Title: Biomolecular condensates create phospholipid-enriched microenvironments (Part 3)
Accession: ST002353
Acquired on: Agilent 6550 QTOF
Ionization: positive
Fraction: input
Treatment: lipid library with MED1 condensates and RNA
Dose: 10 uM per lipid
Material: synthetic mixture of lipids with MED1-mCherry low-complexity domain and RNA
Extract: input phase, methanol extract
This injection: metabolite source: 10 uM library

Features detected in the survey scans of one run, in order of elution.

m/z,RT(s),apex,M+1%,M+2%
271.226,522,1.3e4,-,-
235.170,522,1.2e4,-,-
236.130,522,1.1e4,-,-
323.186,522,1.1e4,-,-
207.066,522,9.5e3,-,-
335.331,523,1.7e4,-,-
269.211,523,1.5e4,-,-
363.163,523,1.3e4,-,-
297.278,523,1.1e4,-,-
257.211,523,1.1e4,-,-
225.148,523,9.8e3,-,-
397.342,523,9.8e3,-,-
250.181,523,9.5e3,-,-
276.161,523,9.4e3,-,-
265.253,523,9.0e3,-,-
241.216,524,2.1e4,-,-
327.290,524,1.2e4,-,-
217.083,524,1.0e4,-,-
219.138,525,2.8e4,-,-
102.055,525,2.2e4,-,-
148.061,525,2.0e4,-,-
278.089,525,1.1e4,-,-
277.104,525,1.1e4,-,-
778.048,525,7.8e3,-,-
223.169,525,7.4e3,-,-
155.081,527,1.2e4,-,-
146.045,527,1.1e4,-,-
558.100,527,7.4e3,-,-
813.573,528,1.5e4,87,-
146.081,528,7.1e3,-,-
742.394,529,2.5e4,41,-
764.376,529,1.2e4,-,-
253.215,529,6.0e3,-,-
644.427,530,1.5e4,38,-
281.139,530,6.1e3,-,-
680.497,530,6.1e3,-,-
612.093,531,6.6e3,-,-
202.180,532,1.4e4,-,-
778.399,532,7.1e3,-,-
300.241,532,6.6e3,-,-
